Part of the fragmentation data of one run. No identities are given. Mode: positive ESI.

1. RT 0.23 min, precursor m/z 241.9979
108.9619,"23.3"
109.9632,"6.0"
110.9601,"5.0"
116.9879,"4.6"
126.9715,"9.6"
134.9962,"10.5"
144.9836,"10.0"
153.0075,"34.8"
155.0032,"4.5"
162.9935,"100.0"
163.9957,"19.9"
164.9902,"26.2"
181.0051,"7.4"
190.9895,"33.1"
191.9874,"10.0"
192.9857,"10.6"
218.9813,"15.2"
220.9812,"6.3"

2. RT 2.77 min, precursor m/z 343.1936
84.0788,"10.8"
130.0827,"8.8"
141.0673,"8.6"
142.0625,"9.2"
148.1067,"9.4"
152.1023,"8.5"
180.0695,"9.4"
200.1333,"19.1"
201.1182,"11.3"
207.1040,"9.1"
259.1112,"19.2"
263.0768,"9.0"
277.1220,"9.7"
307.0667,"68.2"
309.1421,"8.8"
325.0760,"100.0"
326.0845,"15.9"
327.1130,"14.6"

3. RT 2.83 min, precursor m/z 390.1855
84.0472,"34.6"
86.0979,"11.6"
102.0532,"20.0"
110.0679,"17.2"
129.0616,"14.8"
132.0993,"12.9"
136.0396,"84.5"
139.0894,"17.2"
148.1095,"25.8"
149.0232,"12.2"
167.0781,"19.2"
178.0480,"84.0"
179.0507,"19.0"
196.0604,"100.0"
197.1274,"30.8"
212.1268,"15.4"
352.0631,"28.5"
353.0605,"15.0"

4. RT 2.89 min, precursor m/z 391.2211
84.0460,"8.2"
110.0717,"5.6"
129.1071,"5.3"
130.0859,"5.0"
136.0382,"11.1"
148.1124,"3.1"
154.0467,"3.1"
175.1206,"3.5"
178.0496,"91.1"
179.0538,"8.1"
196.0598,"100.0"
197.0626,"10.5"
197.1353,"3.9"
213.0813,"3.3"
230.1398,"5.5"
307.1650,"3.1"
312.2117,"3.1"
355.1794,"4.9"

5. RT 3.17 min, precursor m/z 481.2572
87.0574,"7.5"
110.0750,"9.5"
120.0818,"12.7"
128.0654,"8.7"
129.1021,"12.9"
139.0816,"8.9"
146.0590,"11.5"
173.0907,"7.5"
183.1127,"7.1"
196.0958,"8.6"
199.1094,"7.9"
205.0926,"7.7"
208.0924,"8.9"
215.1430,"11.7"
218.1166,"9.6"
358.0971,"7.0"
479.2024,"7.5"
481.2573,"100.0"

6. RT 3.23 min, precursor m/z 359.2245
86.0966,"9.7"
136.0755,"5.9"
143.1151,"8.9"
155.1152,"6.7"
162.0539,"10.7"
180.0621,"23.1"
183.1120,"11.4"
200.1373,"22.4"
201.1227,"18.1"
213.1248,"11.2"
214.1037,"7.1"
263.1350,"5.4"
321.0862,"60.2"
322.0854,"17.5"
339.0943,"100.0"
340.0956,"18.8"
341.1025,"10.4"
357.1029,"5.5"

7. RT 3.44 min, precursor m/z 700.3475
201.1261,"7.6"
215.1353,"7.9"
216.0937,"5.9"
229.1144,"10.3"
229.1533,"100.0"
230.1566,"27.2"
231.1597,"6.9"
244.0880,"7.9"
300.1668,"5.5"
315.1669,"7.8"
340.1828,"7.5"
343.1526,"7.3"
426.2024,"8.0"
444.2092,"18.2"
472.2077,"13.5"
569.2676,"7.9"
697.3718,"10.5"
698.3575,"11.8"

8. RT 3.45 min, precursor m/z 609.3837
89.0614,"16.3"
132.0757,"14.1"
133.0852,"100.0"
159.0882,"40.5"
173.0865,"12.8"
177.1121,"45.8"
180.0965,"26.9"
187.0867,"16.3"
187.1057,"18.1"
213.1181,"15.2"
214.1600,"14.1"
255.1447,"13.9"
272.1728,"19.4"
273.1597,"14.4"
301.1639,"14.2"
385.2503,"26.4"
454.1638,"15.2"
591.3660,"20.8"

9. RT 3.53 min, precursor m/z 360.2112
105.0335,"6.4"
114.0537,"6.8"
123.0429,"8.6"
134.0597,"23.9"
135.0744,"7.4"
136.0382,"10.0"
142.0881,"10.4"
153.0397,"15.7"
156.0979,"10.1"
157.1071,"7.4"
162.0535,"82.9"
163.0578,"7.1"
180.0639,"100.0"
181.0731,"6.8"
184.1194,"8.5"
186.1180,"9.8"
201.1185,"13.4"
229.1520,"6.6"

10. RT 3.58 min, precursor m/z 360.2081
84.0474,"3.7"
84.0817,"4.6"
91.0572,"5.4"
134.0622,"7.4"
146.1156,"4.0"
156.0973,"3.5"
161.1265,"3.7"
162.0517,"30.3"
163.0599,"5.7"
180.0642,"100.0"
180.1085,"4.7"
181.0670,"10.5"
187.1090,"15.6"
201.1212,"7.1"
229.1524,"3.6"
244.1684,"3.5"
268.0764,"4.2"
323.1273,"3.7"

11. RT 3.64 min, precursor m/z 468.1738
108.0425,"5.2"
120.0801,"12.9"
135.0456,"6.5"
138.0906,"11.0"
171.1113,"5.9"
179.1064,"6.6"
197.1273,"8.4"
229.1687,"5.5"
258.0988,"7.0"
299.0986,"8.0"
317.1089,"28.4"
347.0663,"29.9"
348.0612,"6.4"
360.1228,"5.3"
365.0733,"100.0"
383.0862,"18.6"
433.1182,"6.9"
450.1674,"10.8"

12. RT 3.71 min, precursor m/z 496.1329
86.0976,"2.2"
89.0584,"2.1"
136.0391,"5.7"
162.0549,"32.7"
163.0578,"2.9"
180.0646,"100.0"
180.0993,"2.7"
181.0707,"7.3"
281.0558,"6.4"
299.0656,"40.6"
300.0684,"6.2"
317.0768,"27.5"
318.0801,"3.9"
325.0747,"2.0"

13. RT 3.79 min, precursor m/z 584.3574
86.0985,"8.3"
133.0849,"21.7"
155.0678,"7.9"
162.0533,"9.8"
177.1112,"9.2"
180.0635,"100.0"
180.1026,"17.9"
181.0680,"11.3"
195.1260,"7.1"
206.0790,"9.4"
227.1734,"7.3"
229.1525,"28.7"
261.1289,"6.6"
273.1835,"6.5"
287.1382,"7.8"
303.1688,"44.8"
305.1578,"6.6"
361.1051,"25.3"

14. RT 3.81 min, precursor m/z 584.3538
89.0591,"11.8"
133.0858,"31.1"
155.0683,"7.9"
156.0716,"11.4"
177.1129,"29.6"
180.0640,"100.0"
180.1009,"25.0"
181.0715,"11.3"
215.1365,"10.6"
229.1540,"16.7"
239.1444,"7.6"
243.1237,"15.5"
261.1326,"8.6"
283.1794,"10.8"
303.1655,"25.9"
361.1008,"31.8"
362.0992,"15.3"
437.2450,"7.5"

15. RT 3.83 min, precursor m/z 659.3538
136.0795,"8.9"
199.1062,"7.4"
200.1050,"7.4"
224.0887,"12.0"
228.0971,"21.4"
229.1527,"100.0"
230.1570,"25.7"
243.1333,"7.5"
246.1062,"11.1"
285.1459,"8.3"
297.1165,"9.5"
317.0974,"8.4"
333.1341,"28.0"
376.2219,"18.0"
437.1677,"9.2"
493.7826,"7.5"
500.1961,"7.4"
600.2572,"7.6"

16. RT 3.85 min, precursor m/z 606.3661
111.0457,"12.2"
133.0864,"100.0"
155.0717,"15.4"
177.1107,"39.6"
195.1230,"11.7"
199.0940,"14.2"
209.0800,"9.1"
217.0981,"9.3"
221.1365,"19.1"
239.1529,"12.2"
244.1286,"9.3"
261.1246,"17.4"
283.1726,"11.9"
287.1504,"13.1"
311.1522,"10.7"
331.1727,"18.7"
375.2019,"13.0"
437.2296,"16.7"

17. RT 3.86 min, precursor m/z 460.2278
136.0731,"2.4"
137.0576,"15.1"
142.0647,"2.4"
145.0248,"7.3"
164.0685,"2.7"
166.0472,"2.4"
177.0538,"13.2"
180.0995,"2.4"
182.0833,"2.9"
221.0770,"100.0"
222.0811,"10.7"

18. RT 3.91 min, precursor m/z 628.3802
89.0595,"29.0"
120.0794,"20.3"
133.0853,"100.0"
137.0599,"16.5"
155.0685,"19.7"
175.0980,"19.9"
177.1119,"81.7"
195.1255,"32.6"
217.1052,"13.7"
221.1377,"24.8"
239.1453,"40.8"
243.1256,"34.3"
261.1284,"20.4"
283.1731,"28.1"
287.1481,"18.1"
327.1984,"26.4"
371.2265,"24.5"
415.2600,"16.1"

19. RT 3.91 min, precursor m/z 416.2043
107.0483,"21.4"
121.0298,"31.0"
123.0439,"11.4"
159.0892,"6.6"
165.0541,"59.7"
166.0540,"9.9"
167.0676,"7.2"
180.1012,"12.2"
192.0376,"6.9"
207.0638,"100.0"
208.0642,"12.1"
211.0725,"13.4"
212.0748,"11.9"
239.0661,"13.3"
251.0858,"50.2"
256.0706,"7.7"
357.1168,"9.0"
358.1410,"10.5"

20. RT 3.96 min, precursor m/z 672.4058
89.0616,"44.9"
133.0841,"100.0"
155.0697,"13.0"
159.0875,"11.6"
177.1106,"47.0"
195.1193,"21.6"
199.0917,"18.2"
201.1105,"10.7"
221.1365,"25.3"
239.1494,"20.3"
261.1259,"10.7"
283.1710,"21.9"
287.1459,"22.0"
303.1703,"14.5"
327.2016,"18.4"
331.1737,"18.3"
371.2223,"23.5"
393.2046,"15.7"

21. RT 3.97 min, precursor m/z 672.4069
89.0626,"18.0"
133.0841,"100.0"
151.0966,"23.6"
155.0690,"15.2"
159.0898,"13.0"
177.1093,"66.7"
221.1333,"28.4"
239.1425,"22.1"
243.1156,"28.0"
261.1238,"13.0"
283.1728,"26.0"
287.1438,"17.2"
327.1933,"21.8"
393.2157,"14.5"
463.2531,"14.5"
476.2899,"17.3"
481.2490,"14.0"
655.8746,"11.9"

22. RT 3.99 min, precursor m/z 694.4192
133.0837,"100.0"
155.0690,"14.9"
177.1110,"66.3"
178.1137,"10.1"
195.1217,"11.1"
199.0944,"11.9"
221.1349,"12.9"
243.1173,"15.9"
261.1333,"12.0"
283.1707,"26.0"
287.1464,"17.5"
303.1681,"11.3"
327.1976,"10.6"
331.1799,"13.6"
349.1709,"12.2"
375.1981,"11.6"
376.1988,"11.3"
686.4111,"9.8"

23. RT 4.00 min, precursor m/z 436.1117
120.0845,"3.8"
159.0872,"4.1"
162.0510,"5.7"
172.1361,"4.0"
176.0660,"3.9"
180.0978,"5.4"
213.1243,"4.8"
222.0741,"4.1"
255.1058,"6.4"
274.0988,"3.9"
282.0706,"4.3"
317.1039,"4.4"
400.0921,"100.0"
401.0931,"25.5"
402.0986,"5.3"
418.0958,"64.5"
419.1032,"19.6"
436.1083,"18.2"

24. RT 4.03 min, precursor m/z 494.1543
111.0455,"5.1"
201.1229,"11.4"
288.0503,"4.7"
324.0934,"4.6"
372.1094,"4.8"
398.1079,"16.8"
399.1098,"5.9"
400.1264,"7.0"
401.0823,"7.5"
416.1199,"26.1"
417.1280,"7.6"
426.1030,"42.0"
427.1089,"16.1"
434.1331,"11.3"
444.1154,"100.0"
445.1225,"30.1"
462.1235,"13.2"
463.1352,"6.5"

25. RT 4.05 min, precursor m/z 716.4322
89.0617,"31.5"
133.0859,"100.0"
137.0589,"19.6"
177.1118,"56.2"
178.1181,"12.8"
195.1266,"16.4"
199.0934,"13.1"
221.1375,"30.6"
239.1479,"50.5"
243.1204,"23.4"
265.1643,"12.1"
283.1764,"26.5"
287.1465,"17.1"
303.1789,"14.3"
327.2086,"18.7"
371.2283,"17.0"
415.2513,"14.1"
437.2374,"20.4"

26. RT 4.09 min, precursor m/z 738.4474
89.0602,"23.2"
133.0841,"100.0"
134.0892,"9.7"
177.1116,"56.3"
178.1144,"10.2"
195.1215,"11.4"
221.1379,"15.7"
239.1488,"18.3"
243.1234,"16.7"
283.1703,"21.9"
287.1452,"15.8"
327.2026,"25.5"
331.1726,"9.5"
349.1900,"11.2"
371.2272,"18.0"
375.2016,"14.5"
419.2246,"19.4"
459.2828,"18.5"

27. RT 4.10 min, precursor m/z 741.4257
95.0498,"16.9"
131.0658,"21.1"
133.0847,"100.0"
155.0709,"15.0"
177.1107,"51.0"
195.1240,"17.7"
221.1350,"28.9"
239.1425,"20.5"
265.1664,"11.7"
283.1741,"15.9"
287.1458,"15.8"
303.1693,"11.6"
327.2000,"18.8"
328.2048,"10.7"
331.1826,"13.3"
375.2032,"17.0"
397.2428,"12.3"
437.2368,"17.4"

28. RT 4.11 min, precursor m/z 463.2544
95.0637,"5.6"
110.0723,"9.5"
116.0697,"7.1"
120.0798,"18.2"
125.0951,"7.4"
129.0971,"6.8"
133.0298,"7.0"
162.0909,"9.8"
165.0612,"5.5"
165.1024,"6.0"
180.1006,"7.2"
187.1432,"5.9"
206.0878,"5.9"
207.1135,"100.0"
208.1148,"17.1"
218.0863,"6.0"
219.1061,"5.7"
235.1067,"22.9"

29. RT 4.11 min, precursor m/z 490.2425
137.0587,"15.5"
148.0761,"6.5"
164.0294,"5.6"
175.1167,"6.7"
180.1008,"25.1"
207.0690,"8.3"
216.1030,"6.9"
229.1549,"7.0"
239.1398,"6.6"
251.0887,"100.0"
252.0887,"9.7"
265.1014,"8.2"
301.1006,"7.2"
330.1204,"6.2"
339.1302,"5.4"
345.1353,"6.9"
383.1092,"5.3"
411.2083,"5.4"

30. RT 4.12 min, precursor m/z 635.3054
95.0478,"6.9"
114.0678,"6.6"
159.0888,"8.3"
180.1046,"12.2"
186.1293,"6.3"
227.1855,"6.7"
249.1560,"5.9"
301.1577,"9.6"
303.1711,"7.1"
330.1164,"9.9"
343.1640,"100.0"
344.1611,"7.2"
381.2144,"10.0"
395.0455,"7.2"
463.1788,"8.3"
511.2335,"10.3"
546.1276,"5.6"
635.2971,"15.1"

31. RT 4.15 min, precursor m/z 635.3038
120.0793,"9.7"
145.1027,"7.0"
180.1010,"11.3"
199.1788,"9.1"
201.1210,"8.8"
205.0891,"8.7"
210.0758,"8.4"
227.1747,"13.1"
229.1175,"8.3"
230.1611,"9.3"
268.1168,"7.9"
303.1747,"8.5"
343.1600,"100.0"
344.1686,"30.5"
358.1635,"9.0"
455.2120,"9.6"
510.2132,"14.7"
511.2357,"11.1"

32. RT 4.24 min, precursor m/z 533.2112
110.0681,"4.2"
114.0889,"5.1"
158.0857,"5.4"
159.1171,"7.1"
169.0756,"4.2"
174.1159,"4.1"
180.1003,"100.0"
181.0963,"12.2"
226.1546,"4.5"
231.1574,"4.4"
236.1069,"6.1"
254.0658,"4.4"
266.1792,"4.1"
303.1672,"11.1"
315.1424,"4.3"
453.1827,"4.5"
515.2411,"4.4"
516.2095,"4.5"

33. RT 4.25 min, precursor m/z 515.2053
104.0528,"6.3"
107.0475,"6.5"
120.0879,"9.1"
124.0729,"12.9"
129.1024,"14.6"
130.0687,"9.1"
136.0751,"6.5"
180.1023,"100.0"
181.1044,"16.2"
212.0786,"7.0"
236.1109,"11.9"
265.1259,"8.6"
283.0748,"6.6"
298.1097,"9.1"
301.1462,"8.1"
303.1744,"20.9"
494.2816,"6.9"
495.2939,"7.3"

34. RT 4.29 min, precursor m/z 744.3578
124.0738,"4.9"
133.0832,"2.2"
180.1007,"100.0"
181.1031,"13.6"
227.1061,"2.5"
303.1682,"80.7"
304.1750,"12.4"
305.1089,"2.7"
305.1711,"3.9"
317.1086,"12.8"
442.1956,"5.1"
607.2659,"3.7"

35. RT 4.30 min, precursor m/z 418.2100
77.0413,"4.2"
107.0511,"6.0"
108.0781,"7.1"
120.0803,"8.6"
130.0676,"5.2"
136.0769,"5.0"
187.1084,"5.7"
188.0689,"14.6"
211.0751,"5.3"
222.1051,"4.9"
240.1329,"4.5"
249.1322,"8.9"
271.0723,"4.3"
294.1373,"100.0"
295.1358,"12.0"
299.0915,"4.6"
353.0564,"4.2"
357.1024,"4.5"

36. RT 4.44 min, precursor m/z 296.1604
96.0803,"29.2"
110.0584,"47.3"
123.0802,"18.1"
124.0768,"100.0"
125.0840,"76.4"
136.0735,"14.1"
164.0697,"26.3"
165.0722,"17.1"
180.1008,"33.4"
211.1240,"26.2"
225.1387,"21.3"
237.1005,"14.9"
269.1275,"21.6"
271.1483,"28.7"
282.1305,"19.1"
283.1413,"15.5"
285.1579,"72.0"
286.1602,"17.8"

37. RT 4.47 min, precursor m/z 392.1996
120.0790,"4.7"
122.0579,"8.4"
137.0529,"5.7"
149.0209,"11.0"
151.0385,"6.0"
154.0451,"6.3"
157.0556,"4.8"
159.0740,"5.7"
180.1051,"9.8"
213.1373,"5.6"
214.1414,"9.8"
255.1519,"5.7"
257.1655,"6.2"
273.1552,"30.0"
274.1595,"6.8"
301.1540,"100.0"
302.1584,"19.2"
361.0832,"5.6"

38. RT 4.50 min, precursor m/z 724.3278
186.0165,"4.9"
213.1254,"5.6"
229.1565,"5.1"
283.1461,"8.5"
303.1655,"5.1"
315.1314,"4.8"
416.0615,"5.1"
430.3255,"36.8"
431.3297,"7.5"
433.1336,"4.9"
434.0775,"7.4"
435.0898,"8.2"
478.1960,"100.0"
479.1988,"18.9"
501.1087,"6.4"
519.1068,"4.9"
601.2615,"9.2"
724.3348,"18.5"

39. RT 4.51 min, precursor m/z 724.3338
84.0804,"4.9"
161.0917,"3.8"
166.0429,"4.0"
200.1407,"5.0"
230.0870,"4.8"
415.2651,"4.1"
430.3256,"25.7"
434.0840,"13.4"
460.1827,"4.5"
478.1910,"100.0"
479.1936,"30.2"
519.1167,"9.2"
598.1747,"3.8"
601.2541,"7.9"
602.2730,"6.4"
603.2678,"4.5"
722.2236,"8.0"
724.3297,"18.1"

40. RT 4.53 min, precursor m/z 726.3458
92.0592,"3.2"
159.0909,"3.3"
244.1018,"3.6"
301.1501,"3.6"
303.1634,"3.7"
431.3331,"4.0"
434.0937,"6.0"
438.1439,"3.5"
478.1984,"100.0"
479.2016,"33.6"
480.2025,"11.6"
600.2381,"4.7"
601.2693,"6.4"
602.2753,"14.0"
603.2820,"8.5"
604.3045,"3.3"
724.3312,"26.3"
726.3509,"41.3"

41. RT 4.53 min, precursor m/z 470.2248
98.9874,"4.6"
138.0600,"4.3"
143.0681,"4.2"
148.0364,"4.7"
152.0380,"5.4"
156.0844,"6.9"
164.0698,"4.5"
178.0487,"4.0"
180.1013,"11.5"
193.0818,"4.4"
241.0893,"4.6"
276.1865,"4.0"
291.1271,"4.0"
302.1631,"4.2"
328.1837,"4.9"
345.1431,"100.0"
346.1474,"29.0"
357.0458,"4.4"

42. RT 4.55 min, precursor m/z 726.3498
134.0671,"4.6"
178.0917,"5.0"
216.0974,"4.6"
217.1005,"5.6"
270.1774,"4.4"
301.1445,"5.9"
355.1445,"4.9"
356.1122,"4.6"
434.0715,"5.1"
460.1799,"6.4"
469.3237,"5.2"
478.1910,"100.0"
479.1976,"48.9"
480.2009,"7.6"
601.2501,"9.3"
602.2510,"6.3"
724.3226,"21.8"
726.3422,"28.1"

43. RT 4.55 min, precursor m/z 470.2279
124.0743,"5.4"
133.0683,"4.7"
156.0797,"4.2"
161.0805,"4.6"
162.0909,"6.0"
180.1044,"15.2"
187.1494,"4.8"
197.1352,"4.2"
199.1523,"6.1"
225.1097,"5.8"
299.0980,"7.8"
327.1271,"8.9"
328.0925,"4.5"
345.1413,"100.0"
346.1459,"22.2"
434.1201,"6.6"
436.1256,"4.2"
452.1189,"6.9"

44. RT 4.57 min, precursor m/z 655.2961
124.0792,"7.6"
133.0626,"8.1"
180.1032,"13.8"
181.0872,"8.5"
289.1550,"11.1"
303.1627,"10.9"
328.1157,"7.5"
330.1650,"13.2"
345.1374,"13.8"
346.1568,"10.5"
357.1453,"17.4"
358.1501,"33.9"
359.1569,"100.0"
360.1609,"18.9"
367.1789,"7.3"
439.1868,"7.6"
454.2401,"10.3"
482.2308,"32.3"

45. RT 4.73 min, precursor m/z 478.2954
98.0930,"7.4"
105.0695,"8.9"
108.0914,"7.0"
129.0687,"11.5"
132.0747,"6.8"
145.0969,"6.9"
164.0309,"9.7"
166.0859,"8.3"
184.0732,"9.1"
213.0900,"10.0"
242.0728,"7.0"
251.1302,"7.1"
380.3263,"100.0"
381.3277,"22.6"
382.3478,"8.7"
398.3363,"44.0"
399.3341,"13.1"
400.3499,"8.6"

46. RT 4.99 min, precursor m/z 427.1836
183.0603,"2.4"
248.0931,"2.7"
263.0737,"2.6"
265.0591,"4.8"
279.0372,"2.9"
283.0700,"3.7"
292.0481,"2.6"
335.1782,"3.0"
336.1710,"2.3"
347.1723,"13.1"
363.1714,"3.7"
365.1833,"5.7"
391.1598,"100.0"
392.1635,"33.3"
393.1614,"7.4"
409.1694,"96.4"
410.1728,"23.1"
427.1807,"4.7"

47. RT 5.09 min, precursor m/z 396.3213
97.0671,"1.1"
99.1002,"1.7"
119.0811,"2.4"
133.0988,"1.7"
145.1009,"2.1"
152.1449,"1.9"
153.0986,"1.1"
161.1335,"1.5"
164.1454,"2.0"
175.1129,"2.3"
177.1237,"1.2"
185.1291,"1.4"
224.1215,"1.2"
237.1091,"1.1"
240.1401,"1.1"
338.2829,"1.2"
380.2825,"1.1"
396.3210,"100.0"

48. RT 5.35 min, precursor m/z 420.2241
106.0693,"8.4"
130.0657,"29.0"
138.0938,"6.5"
152.1213,"5.7"
164.0692,"6.9"
166.0839,"40.7"
180.0978,"26.6"
197.1318,"6.3"
209.1255,"6.6"
221.1025,"5.4"
222.1308,"6.0"
271.1768,"8.0"
279.2321,"5.7"
280.1156,"13.8"
281.1230,"7.5"
295.1414,"100.0"
296.1424,"31.2"
297.1446,"6.0"

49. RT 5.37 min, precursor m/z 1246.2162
155.0674,"19.6"
187.0978,"4.3"
199.0906,"7.8"
205.1015,"14.1"
206.1131,"3.8"
231.1694,"3.7"
249.1278,"7.1"
257.1264,"4.0"
357.1257,"3.6"
367.1562,"9.9"
381.1716,"4.3"
396.1872,"5.3"
425.1893,"6.6"
483.2469,"4.4"
546.1115,"11.9"
547.1172,"10.1"
557.2442,"7.8"
1246.2184,"100.0"

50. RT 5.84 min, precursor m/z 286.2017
103.0743,"27.5"
106.1075,"8.1"
115.0767,"54.7"
116.0817,"6.7"
127.0815,"4.2"
131.0744,"35.5"
135.0715,"60.9"
143.0773,"66.3"
144.0832,"4.8"
155.0908,"6.7"
159.0754,"6.0"
171.0771,"29.0"
172.0833,"7.2"
173.0914,"13.6"
174.0948,"5.3"
201.0962,"100.0"
202.1005,"22.7"
286.2021,"7.5"

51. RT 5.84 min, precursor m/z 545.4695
136.0672,"27.9"
154.0796,"14.9"
161.1660,"16.4"
162.1458,"100.0"
163.1434,"18.6"
175.1811,"21.4"
192.1027,"12.2"
236.1360,"36.5"
237.1392,"12.5"
316.2087,"18.1"
321.3271,"12.9"
339.3351,"18.5"
456.1752,"17.5"
492.2053,"15.7"
492.4100,"36.5"
493.4084,"15.7"
510.2001,"35.1"
528.2038,"39.3"

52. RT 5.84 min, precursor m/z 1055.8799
125.0816,"5.3"
141.0878,"4.6"
155.1016,"8.0"
173.1178,"9.8"
205.1448,"7.6"
249.1822,"4.5"
345.2325,"4.4"
381.2533,"4.7"
492.4088,"100.0"
493.4109,"38.3"
494.4033,"7.1"
510.4227,"65.3"
511.4287,"31.9"
512.4321,"6.0"
527.3517,"4.7"
528.4389,"99.6"
529.4459,"41.1"
530.4481,"7.5"

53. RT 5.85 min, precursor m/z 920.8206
154.0836,"3.3"
155.1039,"7.9"
215.2187,"3.7"
231.2276,"3.1"
236.1402,"4.3"
320.2475,"3.6"
332.2608,"3.1"
339.3331,"8.0"
340.3344,"3.4"
492.4103,"100.0"
493.4139,"36.7"
494.4114,"9.6"
510.4217,"41.1"
511.4250,"16.6"
512.4294,"6.5"
528.4402,"52.8"
529.4422,"20.5"
530.4526,"4.5"

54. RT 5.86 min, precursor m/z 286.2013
103.0777,"9.2"
112.0982,"4.0"
115.0788,"74.7"
116.0806,"9.4"
131.0757,"17.5"
135.0717,"50.5"
136.0751,"6.0"
143.0785,"61.6"
144.0818,"6.7"
150.1198,"3.0"
151.1287,"4.6"
159.0757,"7.9"
161.0922,"2.9"
171.0790,"32.5"
172.0830,"7.0"
173.0933,"9.6"
201.0952,"100.0"
202.0979,"13.8"

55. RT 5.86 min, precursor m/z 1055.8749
141.0847,"8.9"
143.1046,"13.8"
155.1020,"38.6"
159.0936,"12.8"
173.1195,"10.9"
191.1344,"12.5"
205.1505,"19.1"
275.1700,"10.1"
492.4097,"100.0"
493.4107,"23.3"
494.4046,"8.7"
510.4263,"52.7"
511.3923,"9.4"
511.4307,"38.0"
528.4425,"86.4"
529.4053,"14.4"
529.4583,"39.7"
530.4753,"9.0"

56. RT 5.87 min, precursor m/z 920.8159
127.0999,"5.9"
155.1044,"7.6"
191.1272,"6.4"
204.1165,"4.1"
205.1491,"4.1"
236.1272,"4.3"
300.0926,"4.8"
330.2386,"4.1"
339.3273,"8.0"
340.3373,"6.0"
358.2800,"4.6"
492.4082,"100.0"
493.4080,"38.8"
510.4242,"36.6"
511.4148,"14.5"
528.4370,"63.9"
529.4419,"21.4"
535.3247,"4.4"

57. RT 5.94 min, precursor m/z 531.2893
98.0969,"12.9"
131.0842,"10.6"
132.0923,"14.9"
133.0971,"8.9"
145.0999,"7.2"
152.0385,"7.5"
158.0927,"8.1"
171.1035,"7.0"
175.1502,"8.8"
183.1207,"6.4"
201.1634,"7.5"
207.0976,"9.5"
214.1561,"100.0"
215.1604,"12.6"
232.1664,"10.5"
445.1989,"7.4"
463.2245,"7.5"
529.3293,"9.6"

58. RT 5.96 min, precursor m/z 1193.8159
141.0550,"2.3"
155.0683,"7.4"
173.0803,"2.7"
205.1079,"2.4"
413.2651,"100.0"
414.2683,"25.0"
415.2744,"3.3"
431.2754,"4.4"
432.2796,"3.0"
803.5441,"33.5"
804.5471,"25.4"
805.5439,"7.2"

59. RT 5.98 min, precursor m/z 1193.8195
141.0546,"10.8"
155.0690,"56.7"
156.0691,"6.9"
173.0795,"10.4"
191.0934,"6.7"
205.1064,"20.7"
213.1072,"17.5"
249.1287,"23.3"
263.1447,"7.4"
367.1530,"8.8"
381.1802,"7.9"
389.1836,"6.9"
413.2623,"100.0"
414.2627,"23.1"
431.2710,"9.4"
557.2379,"8.1"
803.5424,"48.3"
804.5500,"28.2"

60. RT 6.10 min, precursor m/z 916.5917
111.0537,"8.3"
155.0728,"13.2"
173.0823,"7.6"
205.1064,"7.2"
301.1718,"7.6"
339.2637,"9.0"
374.2398,"7.5"
437.1922,"11.2"
452.2120,"7.6"
484.2468,"8.9"
492.3054,"100.0"
493.3089,"36.5"
508.3119,"13.9"
509.3137,"8.2"
510.3221,"56.1"
511.3245,"33.5"
512.3209,"7.6"
528.3245,"7.4"

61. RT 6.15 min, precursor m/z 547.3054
99.0790,"14.6"
117.0495,"11.2"
121.0559,"10.0"
161.1309,"13.1"
202.1385,"12.0"
204.1463,"9.9"
209.1126,"13.0"
303.1652,"10.6"
339.2727,"29.2"
492.3029,"100.0"
493.3120,"24.1"
510.3153,"27.2"
511.0942,"12.3"
511.3158,"30.4"
528.1027,"13.8"
529.1004,"13.3"
532.2963,"40.2"
533.2938,"15.8"

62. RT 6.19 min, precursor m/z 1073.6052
155.0706,"2.8"
526.3126,"12.4"
527.3143,"8.8"
546.1099,"4.8"
548.2958,"100.0"
549.2985,"40.8"
550.3018,"7.1"

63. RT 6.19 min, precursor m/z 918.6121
155.0704,"4.5"
309.2542,"7.6"
310.2605,"2.4"
339.2477,"2.4"
355.2580,"14.4"
356.2649,"9.6"
373.2713,"14.0"
374.2721,"8.0"
425.2204,"2.1"
492.3074,"9.8"
493.3156,"4.3"
508.3090,"3.3"
510.3169,"4.1"
522.3629,"2.1"
526.3135,"100.0"
527.3245,"25.5"
528.3184,"10.5"
548.3100,"2.2"

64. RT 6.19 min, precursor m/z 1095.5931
99.0498,"4.6"
155.0718,"20.7"
159.0700,"9.4"
191.0905,"3.9"
199.0931,"5.3"
205.1054,"10.3"
210.0915,"5.0"
331.1431,"3.6"
373.2671,"3.6"
526.3090,"5.8"
526.3594,"6.6"
548.3093,"4.7"
565.3775,"5.0"
566.2636,"4.2"
567.2265,"3.9"
570.2800,"100.0"
571.2834,"38.8"
572.2954,"10.5"

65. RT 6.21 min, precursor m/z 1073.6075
155.0670,"2.7"
173.0776,"2.5"
205.1037,"5.0"
249.1303,"2.6"
526.3131,"10.3"
527.3214,"6.7"
528.3277,"2.9"
545.3453,"2.2"
546.1074,"6.7"
547.3635,"2.7"
548.2973,"100.0"
549.3057,"36.0"
550.3010,"6.1"
570.2782,"2.5"

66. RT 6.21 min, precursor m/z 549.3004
110.0738,"6.8"
123.0800,"6.6"
145.1028,"6.1"
176.0305,"5.5"
211.1472,"4.5"
249.1149,"5.8"
299.1544,"5.4"
338.0998,"4.7"
511.0956,"4.6"
512.2744,"10.6"
513.2715,"4.5"
528.1000,"4.7"
529.0961,"5.1"
530.2928,"28.0"
531.2789,"4.4"
532.2856,"8.1"
547.3483,"5.8"
549.2939,"100.0"

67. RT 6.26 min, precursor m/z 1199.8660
415.2806,"100.0"
416.2839,"25.3"
417.2901,"2.6"
433.2915,"12.2"
434.2951,"3.5"
807.5745,"74.4"
808.5778,"40.9"
809.5836,"9.9"
810.5825,"2.1"

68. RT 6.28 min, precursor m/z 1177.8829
339.2658,"3.2"
357.2758,"100.0"
358.2798,"25.6"
359.2832,"3.0"
375.2869,"48.1"
376.2897,"12.2"
393.2982,"6.3"
767.5773,"9.6"
768.5781,"4.6"
785.5885,"90.0"
786.5919,"49.1"
787.5962,"11.7"
788.5991,"2.0"

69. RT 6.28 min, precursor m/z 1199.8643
415.2795,"100.0"
416.2840,"26.1"
417.2852,"2.9"
433.2919,"17.5"
434.2936,"3.8"
807.5749,"82.4"
808.5789,"39.0"
809.5793,"14.2"
810.5980,"2.3"

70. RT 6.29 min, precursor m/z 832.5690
273.2232,"6.9"
299.2534,"63.4"
300.2592,"8.3"
357.2763,"31.1"
358.2718,"10.8"
365.3282,"5.9"
366.3159,"13.3"
383.3241,"25.9"
384.3245,"12.6"
401.3403,"17.7"
402.3336,"7.8"
422.2671,"22.4"
437.2020,"6.0"
439.1846,"8.1"
440.2737,"100.0"
441.2057,"9.3"
441.2756,"43.3"
443.1975,"6.0"

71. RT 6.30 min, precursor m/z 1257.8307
127.0769,"3.1"
155.0686,"9.2"
159.0604,"3.2"
173.0782,"3.0"
205.1134,"3.8"
213.1082,"4.2"
381.1710,"3.8"
415.2757,"3.9"
473.2341,"100.0"
473.3208,"11.1"
474.2459,"15.8"
475.2287,"34.3"
476.2437,"7.5"
829.5590,"5.6"
865.5195,"27.0"
866.5352,"12.2"
867.5205,"7.4"
867.5728,"3.1"

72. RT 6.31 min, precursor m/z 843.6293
135.1180,"17.6"
136.0387,"14.7"
155.0620,"9.3"
255.1997,"8.8"
279.2277,"15.6"
357.2775,"14.9"
358.2729,"9.1"
383.3262,"19.6"
397.3091,"100.0"
398.3110,"54.2"
414.2630,"9.2"
415.3197,"98.5"
416.3241,"30.2"
432.2793,"9.8"
433.2742,"12.6"
449.2805,"9.5"
452.2683,"8.2"
454.3853,"10.0"

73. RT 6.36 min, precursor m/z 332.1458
105.0326,"85.8"
106.0357,"11.2"
149.0570,"100.0"
150.0619,"10.5"
186.1314,"2.8"

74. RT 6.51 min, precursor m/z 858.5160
97.0640,"9.0"
138.0670,"4.5"
195.0249,"5.5"
213.1623,"5.4"
239.1747,"4.6"
242.1645,"6.5"
252.0937,"5.3"
492.3059,"100.0"
493.3148,"26.2"
494.3149,"7.4"
495.2793,"4.7"
510.3232,"14.2"
511.3242,"10.9"
528.3321,"29.2"
529.3404,"8.9"
530.3367,"14.9"
551.3116,"5.5"
623.2311,"4.5"

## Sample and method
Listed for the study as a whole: Homo sapiens, Bacteria
Mass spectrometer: Orbitrap Fusion
Study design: Fecal samples from patients with ulcerative colitis of varying endoscopic severity were profiled by metabolomics and TMT metaproteomics. The design compares severity groups (UC 1 to 5) based on clinical endoscopic scores.
Preparation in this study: Fecal samples; TMT MS3 quantitative proteomics on Orbitrap Fusion; metabolomics by LC-MS/MS on Bruker Maxis qTOF.
Data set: UC Severity Multiomics MSV000082094
Tags: Ulcerative Colitis, Metaproteomics, Quantitative Proteomics
Repository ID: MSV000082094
